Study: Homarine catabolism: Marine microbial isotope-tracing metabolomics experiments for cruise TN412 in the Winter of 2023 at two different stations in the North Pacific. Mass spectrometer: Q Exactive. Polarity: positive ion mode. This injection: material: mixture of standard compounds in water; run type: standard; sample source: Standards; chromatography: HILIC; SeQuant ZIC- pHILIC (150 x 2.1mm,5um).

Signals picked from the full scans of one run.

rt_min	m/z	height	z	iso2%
4.09	420.146	3.6e4	-	-
4.11	156.999	5.8e4	-	-
4.11	313.996	5.2e4	-	-
4.11	130.086	2.4e4	-	-
4.11	85.077	2.0e4	-	-
4.14	235.068	4.0e4	-	-
4.14	65.027	2.3e4	-	-
4.14	355.368	2.2e4	-	-
4.15	193.095	6.4e4	-	-
4.15	217.057	5.5e4	-	-
4.15	195.088	4.1e4	-	-
4.15	170.027	2.6e4	-	-
4.15	401.248	2.5e4	-	-
4.15	216.023	2.4e4	-	-
4.15	288.290	2.0e4	-	-
4.17	261.121	4.9e4	-	-
4.17	158.154	3.6e4	-	-
4.17	116.071	2.9e4	-	-
4.18	113.035	5.5e4	-	-
4.18	226.053	3.2e4	-	-
4.18	335.978	3.0e4	-	-
4.20	112.062	3.9e4	-	-
4.20	139.988	3.8e4	-	-
4.20	216.095	3.6e4	-	-
4.20	89.060	3.2e4	-	-
4.20	111.117	2.8e4	-	-
4.20	242.158	2.5e4	-	-
4.20	92.058	2.2e4	-	-
4.21	227.200	2.6e4	-	-
4.21	101.071	2.6e4	-	-
4.21	93.045	2.3e4	-	-
4.23	168.069	7.3e4	-	-
4.23	484.058	4.1e4	-	-
4.24	245.113	6.7e4	-	-
4.24	150.027	5.0e4	-	-
4.24	151.097	4.2e4	-	-
4.24	139.050	2.7e4	-	-
4.24	84.081	2.5e4	-	-
4.24	215.164	2.4e4	-	-
4.24	125.082	2.2e4	-	-
4.24	110.072	2.0e4	-	-
4.24	127.112	2.0e4	-	-
4.26	122.097	3.5e4	-	-
4.26	152.047	3.0e4	-	-
4.26	310.926	2.4e4	-	-
4.26	236.113	2.1e4	-	-
4.27	236.073	4.8e4	-	-
4.27	172.061	3.1e4	-	-
4.27	117.102	2.9e4	-	-
4.27	383.114	2.4e4	-	-
4.27	244.264	2.1e4	-	-
4.29	112.051	3.1e4	-	-
4.29	97.040	3.1e4	-	-
4.29	111.067	2.5e4	-	-
4.30	139.018	3.2e4	-	-
4.30	96.045	2.5e4	-	-
4.30	151.112	2.4e4	-	-
4.30	186.185	2.3e4	-	-
4.32	115.076	2.5e4	-	-
4.34	171.138	3.7e4	-	-
4.34	207.018	2.4e4	-	-
4.35	429.279	2.9e4	-	-
4.35	248.161	2.6e4	-	-
4.35	219.047	2.2e4	-	-
4.37	228.123	4.6e4	-	-
4.37	424.263	2.7e4	-	-
4.37	144.102	2.5e4	-	-
4.38	96.081	9.7e4	-	-
4.38	445.165	4.8e4	-	-
4.38	279.159	4.7e4	-	-
4.38	274.057	4.3e4	-	-
4.38	339.088	3.2e4	-	-
4.38	144.928	2.5e4	-	-
4.38	218.211	2.1e4	-	-
4.40	117.066	3.5e4	-	-
4.40	101.060	2.2e4	-	-
4.41	112.200	3.1e4	-	-
4.41	100.040	2.4e4	-	-
4.43	245.096	2.9e4	-	-
4.43	165.068	2.3e4	-	-
4.43	92.058	2.1e4	-	-
4.44	112.421	4.7e4	-	-
4.44	163.075	3.4e4	-	-
4.44	226.053	2.3e4	-	-
4.46	212.033	3.8e4	-	-
4.46	288.289	2.0e4	-	-
4.47	164.136	3.2e4	-	-
4.47	172.097	2.6e4	-	-
4.47	89.080	2.3e4	-	-
4.49	248.161	2.5e4	-	-
4.50	223.096	3.9e4	-	-
4.50	352.072	3.5e4	-	-
4.50	286.213	3.0e4	-	-
4.50	102.128	2.8e4	-	-
4.50	243.207	2.5e4	-	-
4.50	88.051	2.2e4	-	-
4.52	235.081	5.5e4	-	-
4.52	66.035	2.9e4	-	-
4.52	208.170	2.7e4	-	-
4.52	319.055	2.5e4	-	-
4.52	109.076	2.4e4	-	-
4.54	313.143	3.7e4	-	-
4.54	97.992	3.5e4	-	-
4.54	94.546	2.8e4	-	-
4.55	155.107	2.8e4	-	-
4.55	141.114	2.7e4	-	-
4.55	130.086	2.7e4	-	-
4.55	115.076	2.5e4	-	-
4.55	211.108	2.4e4	-	-
4.55	401.248	2.1e4	-	-
4.57	357.099	3.1e4	-	-
4.57	114.113	2.3e4	-	-
4.57	97.065	2.1e4	-	-
4.58	340.268	5.5e4	-	-
4.58	100.025	3.4e4	-	-
4.58	186.185	2.5e4	-	-
4.58	415.211	2.0e4	-	-
4.60	112.175	4.3e4	-	-
4.60	112.051	2.9e4	-	-
4.60	506.040	2.6e4	-	-
4.61	124.042	6.6e4	-	-
4.61	281.150	6.1e4	-	-
4.63	128.954	9.2e4	-	-
4.64	93.022	6.3e4	-	-
4.64	262.144	2.4e4	-	-
4.66	423.183	3.8e4	-	-
4.66	278.203	2.5e4	-	-
4.66	141.091	2.1e4	-	-
4.70	166.975	2.1e4	-	-
4.72	329.280	3.4e4	-	-
4.72	304.248	3.1e4	-	-
4.72	366.373	2.3e4	-	-
4.74	73.077	3.0e4	-	-
4.74	101.071	2.9e4	-	-
4.74	316.285	2.9e4	-	-
4.75	116.071	2.4e4	-	-
4.77	67.042	3.3e4	-	-
4.77	157.097	3.1e4	-	-
4.77	186.944	2.2e4	-	-
4.78	112.421	4.7e4	-	-
4.78	112.062	3.3e4	-	-
4.78	297.041	3.2e4	-	-
4.78	384.358	3.0e4	-	-
4.78	168.069	2.2e4	-	-
4.80	65.027	2.4e4	-	-
4.80	100.040	2.1e4	-	-
4.81	474.201	3.2e4	-	-
4.81	215.164	3.1e4	-	-
4.81	230.140	2.5e4	-	-
4.81	102.128	2.4e4	-	-
4.83	144.928	2.5e4	-	-
4.83	429.279	2.4e4	-	-
4.83	143.107	2.1e4	-	-
4.84	436.342	4.3e4	-	-
4.86	170.027	2.1e4	-	-
4.86	191.111	2.1e4	-	-
4.87	111.056	5.8e4	-	-
4.87	241.004	5.1e4	-	-
4.87	117.102	4.5e4	-	-
4.87	473.957	4.2e4	-	-
4.87	153.139	3.9e4	-	-
4.87	62.982	3.5e4	-	-
4.87	335.978	2.9e4	-	-
4.87	97.040	2.4e4	-	-
4.87	84.045	2.3e4	-	-
4.89	96.081	8.7e4	-	-
4.89	95.019	2.6e4	-	-
4.90	75.056	8.1e4	-	-
4.90	129.066	5.3e4	-	-
4.90	270.038	2.9e4	-	-
4.90	125.090	2.1e4	-	-
4.92	68.050	6.7e4	-	-
4.92	111.092	4.3e4	-	-
4.92	118.123	2.6e4	-	-
4.92	96.045	2.5e4	-	-
4.93	130.050	8.5e4	-	-
4.93	142.123	2.7e4	-	-
4.95	112.025	3.5e4	-	-
4.95	334.310	2.3e4	-	-
4.98	267.120	3.6e4	-	-
4.98	159.030	2.6e4	-	-
4.98	244.264	2.1e4	-	-
4.99	122.007	4.4e4	-	-
4.99	384.359	3.6e4	-	-
4.99	269.247	3.4e4	-	-
4.99	897.990	2.8e4	-	-
4.99	227.194	2.4e4	-	-
4.99	230.140	2.1e4	-	-
5.01	266.007	3.0e4	-	-
5.01	195.088	2.8e4	-	-
5.03	290.086	5.8e4	-	-
5.03	153.139	2.9e4	-	-
5.03	66.035	2.3e4	-	-
5.04	112.200	4.0e4	-	-
5.04	506.040	3.2e4	-	-
5.06	274.274	7.6e4	-	-
5.06	67.055	7.0e4	-	-
5.06	203.103	5.7e4	-	-
5.06	226.180	4.1e4	-	-
5.06	540.066	3.9e4	-	-
5.06	266.968	3.6e4	-	-
5.06	396.037	2.5e4	-	-
5.06	118.123	2.3e4	-	-
5.07	122.097	2.6e4	-	-
5.09	151.097	3.0e4	-	-
5.10	310.311	3.9e4	-	-
5.10	288.944	3.3e4	-	-
5.10	93.045	3.0e4	-	-
5.10	124.044	2.9e4	-	-
5.10	117.066	2.8e4	-	-
5.10	215.164	2.4e4	-	-
5.10	97.065	2.0e4	-	-
5.12	119.036	8.2e4	-	-
5.12	262.144	3.2e4	-	-
5.12	139.050	2.7e4	-	-
5.12	191.111	2.4e4	-	-
5.16	199.111	5.6e4	-	-
5.16	436.342	3.0e4	-	-
5.18	481.187	4.4e4	-	-
5.18	166.064	2.7e4	-	-
5.18	424.263	2.7e4	-	-
5.20	216.095	3.4e4	-	-
5.21	164.136	3.4e4	-	-
5.21	342.107	2.6e4	-	-
5.23	564.145	1.0e5	-	-
5.23	279.019	2.2e4	-	-
5.24	137.059	7.6e4	-	-
5.24	139.123	4.2e4	-	-
5.24	171.138	3.9e4	-	-
5.24	130.086	3.3e4	-	-
5.24	226.180	3.1e4	-	-
5.24	621.148	2.9e4	-	-
5.24	207.018	2.5e4	-	-
5.24	897.990	2.1e4	-	-
5.26	785.181	6.7e4	-	-
5.26	195.088	4.5e4	-	-
5.26	269.247	2.8e4	-	-
5.26	157.097	2.1e4	-	-
5.29	645.204	6.4e4	-	-
5.29	217.089	4.4e4	-	-
5.29	329.280	3.9e4	-	-
5.29	333.112	3.9e4	-	-
5.29	178.051	3.5e4	-	-
5.29	168.069	3.2e4	-	-
5.29	366.373	2.5e4	-	-
5.30	384.220	3.4e4	-	-
5.30	142.123	2.7e4	-	-
5.32	474.201	4.4e4	-	-
5.33	112.421	4.3e4	-	-
5.33	301.037	3.8e4	-	-
5.33	150.027	3.1e4	-	-
5.33	230.140	3.1e4	-	-
5.33	423.166	3.0e4	-	-
5.33	114.128	2.7e4	-	-
5.33	92.058	2.3e4	-	-
5.33	180.102	2.3e4	-	-
5.33	214.000	2.3e4	-	-
5.35	255.068	4.2e4	-	-
5.35	384.358	3.8e4	-	-
5.35	199.181	3.2e4	-	-
5.35	256.060	3.2e4	-	-
5.35	282.030	3.1e4	-	-
5.35	304.248	2.5e4	-	-
5.35	522.950	2.0e4	-	-
5.36	284.295	9.8e4	-	-
5.36	112.087	5.9e4	-	-
5.36	420.146	3.2e4	-	-
5.36	95.044	3.1e4	-	-
5.36	112.049	2.9e4	-	-
5.38	128.038	5.9e4	-	-
5.38	264.979	4.8e4	-	-
5.38	112.051	4.2e4	-	-
5.38	260.023	4.0e4	-	-
5.38	302.934	3.8e4	-	-
5.38	498.048	3.2e4	-	-
5.38	198.113	2.7e4	-	-
5.38	666.312	2.7e4	-	-
5.38	88.051	2.5e4	-	-
5.39	311.130	9.5e4	-	-
5.39	286.961	8.5e4	-	-
5.39	115.123	6.7e4	-	-
5.39	414.194	4.4e4	-	-
5.39	358.184	3.9e4	-	-
5.39	305.993	3.2e4	-	-
5.39	215.164	2.6e4	-	-
5.39	102.128	2.6e4	-	-
5.41	357.192	3.9e4	-	-
5.41	154.086	3.2e4	-	-
5.41	156.069	3.2e4	-	-
5.42	215.034	8.2e4	-	-
5.42	310.036	3.4e4	-	-
5.42	132.993	3.3e4	-	-
5.42	139.988	3.0e4	-	-
5.42	342.107	3.0e4	-	-
5.42	285.098	2.8e4	-	-
5.42	82.053	2.2e4	-	-
5.44	400.244	1.0e5	-	-
5.44	220.133	9.9e4	-	-
5.44	338.056	6.7e4	-	-
5.44	369.135	3.7e4	-	-
5.46	333.113	2.2e4	-	-
5.47	257.153	9.7e4	-	-
5.47	115.095	3.8e4	-	-
5.49	365.207	4.1e4	-	-
5.49	169.122	2.0e4	-	-
5.50	366.063	5.6e4	-	-
5.50	358.233	5.4e4	-	-
5.50	112.421	4.4e4	-	-
5.50	436.342	2.8e4	-	-
5.50	131.118	2.7e4	-	-
5.50	226.053	2.7e4	-	-
5.50	193.002	2.6e4	-	-
5.52	89.072	4.2e4	-	-
5.52	109.102	3.9e4	-	-
5.52	149.060	2.4e4	-	-
5.52	191.111	2.3e4	-	-
5.52	141.113	2.1e4	-	-
5.53	60.064	4.7e4	-	-
5.53	165.068	2.5e4	-	-
5.53	101.071	2.5e4	-	-
5.55	357.098	3.6e4	-	-
5.55	352.072	2.5e4	-	-
5.56	266.007	3.0e4	-	-
5.56	130.086	2.9e4	-	-
5.56	304.248	2.7e4	-	-
5.56	332.185	2.3e4	-	-
5.58	97.040	2.5e4	-	-
5.59	89.060	3.3e4	-	-
5.59	310.310	2.9e4	-	-
5.59	128.954	2.5e4	-	-
5.61	294.952	7.9e4	-	-
5.61	484.058	3.4e4	-	-
5.61	118.123	2.8e4	-	-
5.61	245.095	2.2e4	-	-
5.61	207.018	2.1e4	-	-
5.61	316.285	2.1e4	-	-
5.62	522.950	2.8e4	-	-
5.62	366.373	2.7e4	-	-
5.64	123.117	2.3e4	-	-
5.64	101.060	2.1e4	-	-
5.65	112.175	4.8e4	-	-
5.65	313.996	4.7e4	-	-
5.65	112.421	4.2e4	-	-
5.65	116.071	3.3e4	-	-
5.65	94.546	2.4e4	-	-
5.65	208.170	2.1e4	-	-
5.67	172.884	8.1e4	-	-
5.67	261.121	5.4e4	-	-
5.67	152.047	2.7e4	-	-
5.67	166.046	2.6e4	-	-
5.67	112.201	2.4e4	-	-
5.67	288.290	2.1e4	-	-
5.70	273.968	2.6e4	-	-
5.70	243.207	2.3e4	-	-
5.73	383.971	3.2e4	-	-
5.75	103.087	7.7e4	-	-
5.75	110.072	7.1e4	-	-
5.75	97.077	6.0e4	-	-
5.75	87.056	4.4e4	-	-
5.75	85.077	4.1e4	-	-
5.75	151.097	3.7e4	-	-
5.75	195.088	3.1e4	-	-
5.75	188.857	2.5e4	-	-
5.75	232.942	2.3e4	-	-
5.75	132.102	2.0e4	-	-
5.76	96.081	7.6e4	-	-
5.76	117.066	3.8e4	-	-
5.76	186.185	2.7e4	-	-
5.76	330.264	2.1e4	-	-
5.78	124.044	3.0e4	-	-
5.78	81.070	2.5e4	-	-
5.79	424.264	3.2e4	-	-
5.79	158.081	2.3e4	-	-
5.79	109.076	2.2e4	-	-
5.81	114.055	4.7e4	-	-
5.81	154.086	2.4e4	-	-
5.82	484.058	2.9e4	-	-
5.82	166.050	2.8e4	-	-
5.82	108.081	2.6e4	-	-
5.82	66.035	2.5e4	-	-
5.84	310.926	2.1e4	-	-
5.85	176.030	4.3e4	-	-
5.85	101.060	2.3e4	-	-
5.85	240.171	2.2e4	-	-
5.85	160.023	2.1e4	-	-
5.87	110.097	7.1e4	-	-
5.87	310.310	3.3e4	-	-
5.87	112.050	2.4e4	-	-
5.87	215.164	2.1e4	-	-
5.88	82.538	4.7e4	-	-
5.90	384.403	3.3e4	-	-
5.90	100.040	3.0e4	-	-
5.90	369.135	2.9e4	-	-
5.90	88.051	2.5e4	-	-
5.90	102.128	2.2e4	-	-
5.92	235.081	4.9e4	-	-
5.92	318.028	3.7e4	-	-
5.92	97.992	2.9e4	-	-
5.92	319.055	2.3e4	-	-
5.92	115.076	2.1e4	-	-
